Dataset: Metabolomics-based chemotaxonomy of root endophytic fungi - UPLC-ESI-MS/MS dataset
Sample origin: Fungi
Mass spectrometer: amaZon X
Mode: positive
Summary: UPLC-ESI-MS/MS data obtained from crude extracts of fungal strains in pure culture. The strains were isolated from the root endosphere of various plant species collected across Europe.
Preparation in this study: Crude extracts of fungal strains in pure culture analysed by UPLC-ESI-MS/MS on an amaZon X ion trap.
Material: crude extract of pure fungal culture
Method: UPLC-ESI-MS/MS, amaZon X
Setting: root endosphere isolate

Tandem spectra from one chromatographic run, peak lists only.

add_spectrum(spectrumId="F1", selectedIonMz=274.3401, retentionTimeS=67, peak_list=[(267.275,164),(261.960,352),(257.193,598),(256.048,1580),(255.065,743),(250.866,217),(247.116,683),(243.025,3013),(242.012,10000),(240.973,533),(239.053,872),(237.962,314),(229.989,131),(229.084,220),(216.928,309),(215.022,523),(207.116,287),(200.053,149),(163.177,193),(161.052,380),(159.928,181),(145.178,360),(144.069,1975)])

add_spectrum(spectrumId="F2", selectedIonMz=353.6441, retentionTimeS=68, peak_list=[(343.772,109),(337.056,151),(336.091,145),(334.997,249),(334.075,532),(331.791,204),(329.800,102),(324.981,261),(322.946,444),(322.066,315),(320.946,1212),(313.065,250),(311.914,295),(310.981,419),(307.853,111),(307.106,231),(305.918,181),(300.268,190),(294.923,144),(293.034,330),(292.149,177),(287.029,2001),(285.994,688),(285.015,8477),(263.085,165),(244.954,123),(238.061,127),(227.116,119),(216.964,2720),(215.961,1161),(214.973,10000),(166.077,592),(165.034,7725)])

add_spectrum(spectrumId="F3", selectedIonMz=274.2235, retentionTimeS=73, peak_list=[(265.085,548),(261.022,403),(257.866,352),(257.052,235),(256.171,667),(255.964,638),(255.107,1901),(254.241,366),(250.802,156),(244.991,512),(243.055,3857),(242.026,10000),(241.021,464),(240.209,345),(234.053,114),(229.967,879),(228.028,196),(227.868,1065),(226.897,260),(221.208,169),(214.974,662),(205.116,582),(177.095,619),(174.897,1005),(170.929,383),(164.146,560),(145.140,587),(144.930,446),(144.041,2037),(136.086,729),(134.137,786),(125.043,111),(122.052,443)])

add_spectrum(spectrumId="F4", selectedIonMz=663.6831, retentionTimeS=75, peak_list=[(653.491,101),(647.203,317),(646.585,216),(646.064,102),(645.005,117),(643.933,153),(640.199,107),(629.647,114),(616.985,137),(609.331,549),(608.762,113),(608.280,3914),(607.287,10000),(588.428,112),(581.899,119),(565.743,149),(565.371,102),(553.294,847),(552.825,144),(552.243,2079),(551.239,5200),(497.341,227),(496.216,658),(495.186,1172),(469.834,104),(452.895,284),(396.083,139),(287.997,113)])

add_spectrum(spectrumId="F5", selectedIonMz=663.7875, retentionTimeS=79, peak_list=[(655.366,124),(648.402,139),(647.307,220),(642.522,142),(638.991,101),(632.261,117),(627.953,151),(625.905,130),(622.834,117),(618.889,131),(617.854,106),(617.293,160),(617.099,200),(615.833,161),(609.310,529),(608.683,126),(608.287,4622),(607.750,294),(607.281,10000),(606.753,234),(603.741,122),(601.085,237),(588.826,109),(573.036,124),(553.205,617),(552.233,2118),(551.260,6133),(497.189,316),(496.214,681),(495.220,1641),(380.022,132)])

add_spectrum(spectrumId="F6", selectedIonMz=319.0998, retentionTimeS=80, peak_list=[(306.993,129),(303.147,152),(301.958,201),(301.059,557),(300.001,255),(299.210,249),(288.336,255),(287.041,967),(285.085,113),(284.202,354),(282.103,260),(272.116,148),(259.047,194),(257.022,218),(251.192,221),(251.063,1305),(249.005,232),(242.998,276),(232.033,232),(231.195,195),(230.945,212),(221.107,248),(218.964,378),(200.960,146),(200.054,108),(182.079,967),(181.031,10000),(166.060,415),(165.016,3647),(156.064,193),(147.053,223)])

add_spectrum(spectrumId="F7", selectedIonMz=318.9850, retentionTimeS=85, peak_list=[(305.866,154),(303.128,182),(301.172,490),(300.741,251),(299.343,264),(299.146,465),(296.991,274),(291.977,165),(287.096,789),(286.903,390),(283.340,123),(283.182,314),(282.032,514),(280.084,344),(277.083,346),(271.865,197),(270.241,203),(267.054,360),(265.718,164),(259.928,133),(258.999,140),(252.055,767),(251.089,2231),(248.991,128),(235.991,238),(233.272,155),(222.084,152),(220.959,402),(188.022,321),(181.917,806),(181.063,10000),(165.045,5049),(158.991,195),(149.178,165),(110.084,186),(109.053,146)])

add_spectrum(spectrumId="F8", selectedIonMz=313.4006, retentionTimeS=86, peak_list=[(301.015,4106),(296.960,2407),(296.223,2820),(295.972,3892),(295.237,2362),(294.304,2380),(294.022,2729),(291.834,2935),(289.773,2505),(285.964,3247),(284.050,2393),(281.772,2018),(279.273,4050),(279.034,3792),(266.947,3826),(259.084,2278),(258.104,3281),(257.106,10000),(253.958,6235),(239.116,2068),(225.985,2073),(187.209,2822),(157.112,5903),(139.057,4084),(137.092,3579),(136.178,1884),(124.044,4409),(112.901,2063),(109.141,7852)])

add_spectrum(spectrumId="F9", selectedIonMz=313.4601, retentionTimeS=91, peak_list=[(302.928,4128),(299.027,3486),(297.151,2471),(296.966,1957),(295.778,2386),(295.185,9268),(294.307,1797),(293.930,3762),(286.939,10000),(285.772,1505),(280.845,3801),(277.115,1564),(274.998,2499),(272.710,1907),(267.116,1797),(258.995,2267),(257.240,6729),(255.216,5674),(254.960,6255),(251.211,1925),(240.115,1665),(225.991,3337),(220.053,1501),(215.928,2253),(214.990,1929),(210.084,2871),(201.146,1985),(198.959,3325),(195.022,1564),(192.866,3669),(172.165,4722),(151.116,2052),(149.116,1881),(113.084,2052),(111.083,2344),(103.008,2435)])

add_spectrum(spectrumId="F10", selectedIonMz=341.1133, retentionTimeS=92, peak_list=[(339.094,2310),(324.181,2036),(322.928,2310),(322.257,1996),(321.178,10000),(319.391,3477),(316.928,6416),(314.772,2018),(312.834,3569),(312.180,2922),(301.960,3291),(300.009,2233),(298.022,6128),(285.307,2142),(282.253,3044),(282.022,3274),(276.897,3125),(266.960,3354),(248.085,4915),(243.085,2301),(227.132,3135),(221.897,3059),(221.241,1644),(215.991,3457),(213.242,2174),(212.772,5928),(208.960,2207),(191.241,3423),(187.022,2029),(177.084,4785),(164.992,1680)])

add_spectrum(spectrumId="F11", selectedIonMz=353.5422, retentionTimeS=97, peak_list=[(345.803,129),(338.247,147),(336.979,266),(336.157,532),(335.934,229),(335.062,239),(334.200,178),(333.172,110),(324.972,180),(324.074,242),(322.989,950),(322.047,224),(321.026,2224),(312.968,181),(311.096,391),(307.971,107),(306.943,127),(294.963,121),(293.014,434),(286.998,2465),(286.047,701),(285.021,8330),(283.029,148),(271.959,198),(264.209,104),(257.867,152),(253.051,212),(238.059,108),(217.009,2244),(215.988,949),(215.013,10000),(183.099,101),(166.024,419),(165.039,6318),(109.111,131)])

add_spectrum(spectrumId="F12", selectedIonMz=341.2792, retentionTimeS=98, peak_list=[(339.679,2091),(339.286,1752),(339.021,3127),(324.938,10000),(324.073,3130),(323.256,9692),(322.367,4170),(320.928,4097),(319.960,4575),(319.302,7329),(315.146,2502),(314.080,5210),(312.997,2651),(312.217,3057),(311.959,2083),(304.272,3027),(300.116,2300),(295.990,2703),(294.300,2629),(290.834,2654),(286.214,3857),(269.051,2903),(261.209,1608),(253.985,2759),(250.085,3589),(248.022,2280),(241.993,1456),(238.147,4126),(237.050,1866),(224.866,2438),(182.209,1807),(177.928,1997),(123.135,4407),(115.896,1569),(109.040,1930)])

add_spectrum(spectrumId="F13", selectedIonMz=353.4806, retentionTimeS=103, peak_list=[(337.851,133),(337.303,114),(337.028,279),(336.115,164),(335.055,719),(334.060,676),(327.772,133),(326.115,143),(325.031,383),(323.990,385),(322.958,790),(322.128,135),(322.006,563),(320.990,2311),(316.260,108),(313.037,117),(312.046,106),(311.068,414),(307.679,138),(307.106,244),(306.923,126),(301.084,133),(292.973,620),(286.979,2046),(285.975,726),(285.000,7900),(284.205,139),(257.163,148),(243.772,148),(241.305,117),(218.988,104),(216.958,2908),(215.979,821),(214.988,10000),(165.989,291),(165.049,6230)])

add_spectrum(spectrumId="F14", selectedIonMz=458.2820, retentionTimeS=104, peak_list=[(448.897,1832),(444.366,1405),(442.852,2581),(441.080,3955),(439.940,2861),(439.016,3113),(437.971,1429),(432.350,2209),(432.049,1957),(431.660,2076),(431.131,4153),(422.803,1328),(418.147,1753),(416.868,1144),(414.245,1338),(414.010,4270),(413.141,10000),(412.139,1613),(397.097,1571),(396.119,2961),(395.045,1714),(379.835,1320),(377.978,1738),(372.054,1159),(368.959,1213),(341.200,1425),(339.152,1675),(338.220,2388),(338.061,5391),(336.245,1300),(328.048,1385),(310.034,3062),(275.022,2283),(265.960,1176),(239.995,1147),(219.873,1512)])

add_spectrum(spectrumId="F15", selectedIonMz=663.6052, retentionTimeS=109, peak_list=[(659.241,231),(654.805,195),(648.347,339),(647.324,261),(646.095,224),(639.303,166),(635.725,153),(635.348,205),(632.216,245),(631.367,154),(630.780,159),(626.141,160),(623.384,141),(617.557,313),(616.948,229),(616.465,199),(615.955,203),(613.939,188),(610.204,199),(609.338,892),(608.243,4128),(607.718,434),(607.264,10000),(591.054,164),(575.651,144),(553.184,795),(552.265,2971),(551.257,6665),(534.012,212),(497.316,168),(496.247,511),(495.254,2024),(452.931,192),(336.116,158),(334.112,143),(243.928,187)])

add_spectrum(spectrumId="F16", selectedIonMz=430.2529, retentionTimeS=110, peak_list=[(419.366,1484),(413.009,1704),(411.012,1410),(405.773,2250),(405.349,1573),(404.224,1255),(403.869,1869),(403.710,1460),(402.961,4590),(402.667,2734),(402.203,2786),(401.938,1488),(395.272,1576),(391.149,1393),(386.986,1394),(385.157,6802),(384.846,1685),(384.095,6035),(372.836,1887),(372.075,1279),(345.366,1689),(341.334,1752),(339.094,1796),(338.060,4812),(334.191,2196),(333.948,1599),(331.929,1517),(311.158,2444),(310.813,1338),(310.029,10000),(301.053,1765),(299.982,1636),(291.991,2220),(286.212,1208),(253.987,2612),(179.084,1226)])

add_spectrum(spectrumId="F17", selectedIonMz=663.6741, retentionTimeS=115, peak_list=[(660.742,129),(654.096,171),(651.210,196),(648.473,154),(647.314,402),(646.770,115),(646.404,118),(646.081,370),(645.607,160),(644.180,229),(639.835,136),(637.652,185),(633.780,184),(631.803,163),(617.692,215),(617.039,278),(616.609,280),(616.039,172),(609.257,656),(608.269,3298),(607.736,439),(607.289,10000),(593.027,114),(591.021,220),(589.124,124),(567.148,125),(553.299,831),(552.686,166),(552.235,2084),(551.243,6421),(528.115,143),(497.288,168),(496.311,393),(495.244,1376),(449.182,154),(368.740,154)])

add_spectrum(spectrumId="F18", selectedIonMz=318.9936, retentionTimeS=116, peak_list=[(301.154,236),(300.959,650),(299.316,550),(293.959,166),(292.846,250),(292.063,227),(287.885,181),(286.997,957),(283.024,400),(278.834,293),(274.140,267),(266.993,140),(264.988,166),(263.991,268),(263.022,191),(259.972,343),(259.106,453),(256.998,377),(256.146,138),(254.931,428),(252.025,334),(251.020,2781),(249.118,261),(248.741,280),(234.003,383),(219.249,288),(218.985,379),(214.993,364),(214.241,144),(181.962,325),(181.021,10000),(180.116,163),(166.049,1146),(165.065,4438),(151.047,424),(149.178,144)])

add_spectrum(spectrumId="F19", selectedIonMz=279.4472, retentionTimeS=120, peak_list=[(277.771,1042),(276.181,1620),(262.032,1257),(261.283,1711),(260.204,2959),(253.116,1865),(252.253,2122),(251.051,1761),(250.011,2769),(247.957,988),(245.199,2991),(243.146,4253),(238.909,977),(234.109,1412),(232.991,2605),(221.245,1268),(220.928,1608),(219.949,2869),(219.182,1130),(218.999,5171),(210.150,1263),(208.157,5337),(203.022,1663),(199.178,1670),(194.992,2800),(189.991,1188),(181.084,1345),(179.988,10000),(175.116,1241),(150.076,2152),(149.021,3188),(142.147,1542),(131.127,2419),(121.084,2189),(119.146,936),(109.146,1284)])

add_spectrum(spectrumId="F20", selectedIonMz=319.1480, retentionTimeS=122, peak_list=[(315.178,192),(310.741,412),(309.897,573),(308.929,193),(305.928,238),(302.042,518),(301.169,372),(296.898,249),(294.865,237),(292.180,284),(287.963,165),(287.021,817),(283.059,304),(277.927,184),(274.959,194),(273.916,495),(273.053,167),(272.053,151),(265.897,149),(264.932,322),(262.022,226),(259.998,388),(259.094,521),(257.146,210),(252.066,391),(251.046,4543),(233.946,321),(230.988,526),(219.144,588),(201.915,151),(182.054,217),(181.965,932),(181.024,10000),(166.046,151),(165.046,3298),(151.053,153)])

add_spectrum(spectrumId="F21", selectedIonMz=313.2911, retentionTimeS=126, peak_list=[(310.022,720),(296.752,1226),(295.949,10000),(295.217,5327),(294.061,1396),(293.803,1759),(289.743,820),(288.156,1013),(286.960,2408),(285.928,2043),(280.245,2610),(279.959,1912),(279.241,3491),(278.333,716),(273.178,1268),(272.022,1052),(268.084,3032),(257.227,2290),(254.009,1008),(251.022,1321),(239.170,8818),(224.088,1364),(215.927,711),(199.053,2615),(183.803,2009),(173.084,2925),(172.116,2211),(168.022,3528),(159.147,1107),(155.054,1941),(139.147,1703),(137.085,1803),(131.103,1174),(121.147,2937)])

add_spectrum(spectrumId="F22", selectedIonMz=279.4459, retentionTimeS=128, peak_list=[(262.041,2123),(261.168,1089),(260.852,1890),(260.075,985),(258.897,1390),(257.934,1957),(250.928,1070),(250.303,1940),(249.035,836),(248.022,2316),(245.217,886),(240.904,903),(232.943,2042),(220.052,1131),(218.980,1957),(216.991,1166),(208.114,3540),(207.022,1625),(205.931,1854),(205.087,10000),(201.053,993),(191.893,1665),(189.991,952),(189.241,1304),(187.090,2384),(186.118,891),(181.897,1012),(180.076,4797),(179.147,844),(158.906,920),(156.175,1204),(150.991,1133),(138.022,1874),(137.066,2000),(135.032,1170),(113.109,988)])

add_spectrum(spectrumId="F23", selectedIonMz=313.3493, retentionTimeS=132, peak_list=[(311.741,1962),(310.146,2683),(309.365,1533),(298.897,5298),(297.746,3682),(297.170,3340),(296.999,1862),(295.959,2727),(295.208,9263),(286.991,2214),(286.334,5059),(282.022,5186),(281.084,2388),(279.741,2350),(279.178,4026),(277.104,10000),(272.087,4177),(267.834,3140),(257.154,9702),(255.991,3330),(253.926,2043),(248.991,2710),(235.989,1757),(231.115,3635),(228.153,1692),(221.084,2233),(219.209,4485),(213.817,2949),(213.021,1823),(210.897,1619),(193.865,3413),(183.803,8647),(137.167,4121),(109.129,2397)])

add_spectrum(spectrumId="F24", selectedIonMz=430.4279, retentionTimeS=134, peak_list=[(428.869,1429),(422.253,1122),(413.054,1216),(412.324,1581),(411.999,2316),(411.066,1218),(410.218,1469),(407.386,1154),(406.746,2147),(405.078,1691),(404.356,1262),(404.047,895),(403.202,2874),(402.078,1942),(401.803,2429),(395.241,1536),(393.010,944),(388.105,968),(387.841,1104),(385.316,895),(385.086,1069),(384.239,3699),(383.969,1760),(375.741,952),(355.984,1276),(350.803,1442),(340.740,997),(338.194,2019),(337.120,1068),(334.116,1571),(313.172,3569),(311.904,953),(311.105,2634),(310.116,10000),(299.924,1328),(286.147,960)])

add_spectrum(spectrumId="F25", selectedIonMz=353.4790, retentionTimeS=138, peak_list=[(340.741,169),(339.126,198),(337.723,117),(337.046,151),(335.952,251),(335.094,538),(334.199,624),(332.885,124),(326.039,111),(324.991,432),(324.031,338),(323.059,130),(322.049,276),(321.004,1984),(310.982,449),(308.089,163),(306.934,375),(295.903,139),(293.885,172),(293.025,232),(291.022,181),(286.995,2074),(286.026,763),(285.020,5903),(284.337,137),(279.136,149),(278.868,128),(268.803,212),(252.984,295),(247.305,304),(244.995,163),(216.960,1865),(215.957,968),(214.987,10000),(166.068,322),(165.054,5625)])

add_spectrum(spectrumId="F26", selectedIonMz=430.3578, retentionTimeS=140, peak_list=[(423.210,974),(414.168,731),(412.053,710),(411.184,688),(410.819,1102),(408.797,809),(406.056,759),(405.174,1533),(404.494,1886),(403.323,921),(403.151,4036),(402.725,991),(402.448,771),(402.124,3352),(401.394,988),(400.942,917),(392.897,773),(392.206,760),(385.128,1575),(384.148,3696),(372.940,1647),(372.045,741),(369.741,743),(366.213,1220),(365.383,1100),(364.272,671),(360.241,1276),(355.209,682),(338.130,3445),(312.048,1396),(311.049,881),(310.150,10000),(268.002,1274),(267.205,729),(240.084,916),(222.053,995)])

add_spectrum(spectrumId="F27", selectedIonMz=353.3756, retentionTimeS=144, peak_list=[(339.073,146),(337.154,191),(336.089,150),(335.292,159),(335.040,536),(334.092,1442),(332.794,169),(326.112,214),(325.066,209),(324.871,177),(323.928,309),(322.894,152),(322.002,316),(321.193,174),(320.967,1777),(312.981,144),(311.005,414),(307.972,179),(307.085,311),(305.993,159),(299.037,322),(293.117,432),(288.980,151),(286.983,2307),(285.944,844),(285.021,7432),(281.197,202),(271.934,196),(248.898,187),(217.027,1616),(216.005,724),(214.983,10000),(167.109,173),(166.078,432),(165.056,5410),(110.115,152)])

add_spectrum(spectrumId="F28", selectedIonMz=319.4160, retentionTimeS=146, peak_list=[(302.928,187),(301.898,440),(301.033,712),(300.102,782),(298.246,257),(297.788,414),(296.772,397),(295.022,307),(292.848,632),(290.984,453),(289.985,690),(287.065,1219),(285.084,199),(283.147,161),(277.001,207),(275.874,338),(272.053,234),(271.147,441),(252.007,524),(251.028,2549),(248.084,164),(243.991,208),(234.900,417),(216.961,254),(206.053,210),(204.994,230),(201.084,179),(182.007,1707),(181.015,10000),(175.004,450),(174.060,268),(166.009,306),(165.034,3945),(151.143,251),(135.110,239),(107.020,252)])

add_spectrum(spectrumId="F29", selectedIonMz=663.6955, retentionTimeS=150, peak_list=[(654.647,148),(646.171,214),(645.689,191),(642.995,247),(632.285,234),(622.930,159),(618.766,164),(617.020,381),(616.770,202),(615.951,304),(615.116,210),(613.917,184),(609.450,333),(608.505,388),(608.309,2998),(608.020,341),(607.776,202),(607.324,10000),(604.040,195),(592.403,269),(590.130,233),(589.007,230),(572.848,180),(554.172,200),(553.662,206),(553.302,222),(552.842,145),(552.242,1465),(551.297,4331),(511.022,176),(501.937,156),(497.158,289),(496.313,199),(495.193,1393),(460.086,214),(445.149,144)])

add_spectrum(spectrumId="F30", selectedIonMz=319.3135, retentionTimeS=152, peak_list=[(312.865,211),(302.035,1057),(301.033,226),(300.742,225),(300.113,766),(298.147,460),(295.765,355),(292.800,348),(291.991,344),(290.005,337),(288.068,285),(287.060,1311),(283.188,861),(281.991,217),(277.865,361),(276.954,399),(276.776,294),(274.834,221),(273.983,257),(262.928,262),(259.068,654),(258.022,434),(257.116,284),(251.992,374),(251.077,3347),(245.990,235),(233.973,358),(219.059,587),(202.166,567),(192.053,247),(186.053,243),(181.999,1141),(181.013,10000),(165.037,4143),(160.115,282),(123.147,425)])

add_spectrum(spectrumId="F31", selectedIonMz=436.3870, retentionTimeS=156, peak_list=[(420.981,298),(419.019,455),(417.969,963),(417.082,646),(415.981,215),(415.296,209),(410.883,212),(410.050,278),(409.056,243),(408.002,340),(405.060,291),(396.335,228),(380.834,211),(379.936,311),(378.935,287),(378.710,245),(378.022,3037),(377.049,416),(375.981,1494),(361.001,352),(333.068,480),(327.076,909),(326.017,3684),(325.006,10000),(323.856,217),(323.050,500),(321.933,386),(320.943,407),(319.985,1652),(303.954,443),(302.011,304),(281.140,254),(266.986,398),(226.906,317),(208.999,486),(206.971,596)])

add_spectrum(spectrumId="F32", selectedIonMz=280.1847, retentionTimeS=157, peak_list=[(262.069,976),(249.046,1021),(248.053,1993),(231.086,542),(220.070,1794),(209.097,843),(208.078,10000),(206.018,958),(205.058,4883),(204.099,679),(203.081,582),(202.084,4590),(192.039,683),(188.060,842),(187.066,6177),(186.116,1102),(179.060,1965),(178.082,1281),(177.101,3315),(176.085,1654),(174.116,928),(169.111,562),(164.051,463),(163.083,1382),(162.097,605),(161.093,2183),(160.105,448),(159.116,2003),(158.123,475),(151.168,779),(149.113,467),(148.066,516),(145.099,617),(135.140,646),(133.110,741),(131.151,477)])

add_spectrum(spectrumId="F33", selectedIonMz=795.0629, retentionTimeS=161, peak_list=[(633.947,139),(632.826,221),(632.586,226),(611.471,134),(573.151,176),(572.056,195),(571.726,206),(570.542,177),(570.032,142),(569.779,140),(569.326,129),(569.020,128),(568.784,176),(568.388,322),(567.879,431),(567.480,188),(567.110,279),(566.657,192),(566.204,172),(548.983,2791),(548.019,10000),(547.051,416),(546.077,770),(531.012,452),(529.991,1709),(527.979,139),(520.050,722),(507.046,135),(506.022,159),(505.002,220),(503.063,194),(502.018,479),(492.157,130),(486.997,251),(461.034,125),(459.055,211)])

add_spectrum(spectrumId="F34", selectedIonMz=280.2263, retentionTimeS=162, peak_list=[(262.070,1567),(249.047,1691),(248.052,2637),(231.064,828),(230.025,626),(220.064,2988),(209.086,911),(208.072,10000),(206.044,1349),(205.087,4829),(204.101,717),(203.109,819),(202.047,4875),(192.065,801),(191.025,1067),(188.084,1019),(187.062,7173),(186.081,1515),(179.054,2986),(178.062,1649),(177.078,4036),(176.088,1525),(174.119,497),(169.086,1008),(164.054,800),(163.060,1682),(162.124,626),(161.059,3140),(159.105,3025),(158.102,591),(151.089,731),(148.107,844),(145.100,782),(135.094,687),(133.075,838),(131.109,1061)])

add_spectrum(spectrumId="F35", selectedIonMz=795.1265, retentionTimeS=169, peak_list=[(633.093,189),(632.716,393),(611.912,147),(577.847,105),(574.954,158),(572.573,104),(571.292,112),(570.310,225),(569.674,177),(569.493,120),(569.122,294),(568.665,277),(568.279,307),(567.985,109),(567.765,244),(567.500,143),(567.224,150),(566.967,161),(566.663,189),(548.993,2737),(548.002,10000),(547.023,245),(546.042,1138),(531.020,264),(529.967,1263),(527.975,110),(520.046,539),(505.029,224),(502.978,199),(502.026,335),(492.024,107),(486.980,130),(479.047,289),(478.069,176),(475.031,115),(459.959,113)])

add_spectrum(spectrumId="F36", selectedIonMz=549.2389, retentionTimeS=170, peak_list=[(532.958,675),(531.981,1602),(530.982,4443),(529.978,1156),(523.077,550),(520.981,1199),(519.962,546),(518.924,358),(514.957,467),(513.010,504),(505.985,417),(504.955,670),(504.155,522),(502.955,371),(502.107,399),(501.898,352),(487.998,336),(487.051,389),(485.050,340),(478.032,319),(476.990,614),(474.442,574),(474.042,403),(458.992,294),(454.457,302),(451.943,452),(451.068,393),(440.963,699),(439.987,3135),(439.014,10000),(438.034,5464),(436.951,413),(436.121,444),(419.966,349),(413.064,585),(410.975,761)])

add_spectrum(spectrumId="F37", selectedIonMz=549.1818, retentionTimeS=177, peak_list=[(532.491,1184),(531.972,2213),(531.113,3071),(530.875,1067),(530.064,1713),(527.824,1044),(520.871,2020),(520.184,1249),(519.972,2019),(517.989,1290),(514.042,1288),(504.951,977),(504.015,1025),(502.970,1366),(502.277,2457),(501.776,1058),(493.741,895),(490.970,997),(489.128,912),(486.979,972),(474.201,967),(473.837,1041),(465.090,1104),(447.054,945),(440.991,1027),(440.086,1766),(439.936,1289),(439.018,10000),(437.941,2074),(436.457,2012),(423.005,1294),(412.901,1057),(319.847,1034),(313.336,1151),(305.807,988),(263.963,1086)])

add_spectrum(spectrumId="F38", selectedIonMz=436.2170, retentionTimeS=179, peak_list=[(426.209,751),(420.153,815),(418.975,724),(418.134,1624),(417.904,1196),(416.994,837),(415.973,597),(414.666,522),(409.966,1932),(409.022,1616),(408.036,753),(392.066,1001),(391.744,584),(389.961,1033),(389.100,1135),(379.067,729),(377.970,4067),(375.981,790),(373.084,501),(363.858,665),(361.026,514),(333.881,632),(332.994,767),(326.991,782),(326.044,4434),(324.980,10000),(323.741,685),(322.876,876),(322.080,649),(320.930,627),(319.951,1265),(306.908,1357),(303.834,519),(289.309,498),(287.890,575),(275.860,715)])

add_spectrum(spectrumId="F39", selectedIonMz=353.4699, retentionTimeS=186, peak_list=[(350.118,263),(343.019,332),(337.118,396),(335.053,391),(334.095,1170),(325.981,262),(325.039,404),(323.981,448),(323.038,276),(322.890,657),(321.015,2856),(317.897,450),(317.100,305),(309.016,359),(307.028,996),(305.991,312),(293.000,424),(287.003,3369),(286.028,2128),(284.988,8691),(280.089,320),(279.015,262),(276.836,359),(249.117,416),(248.894,709),(248.042,1748),(218.998,577),(216.990,2859),(216.038,1385),(214.961,10000),(208.106,774),(205.045,546),(189.090,1108),(166.096,427),(165.077,8418),(161.069,589)])

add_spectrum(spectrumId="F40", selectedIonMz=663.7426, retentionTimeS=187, peak_list=[(652.748,157),(648.539,183),(647.221,182),(646.962,166),(646.675,203),(644.981,909),(643.893,288),(640.792,273),(640.559,252),(640.009,165),(636.150,217),(632.074,401),(630.428,171),(628.358,279),(625.838,187),(618.788,161),(618.051,185),(617.801,201),(609.207,190),(608.295,3169),(607.753,179),(607.286,10000),(604.066,248),(597.905,157),(590.902,296),(589.755,246),(553.274,190),(553.070,312),(552.259,1411),(551.256,5669),(541.960,159),(496.267,416),(495.156,1365),(484.928,191),(453.045,224),(441.243,168)])
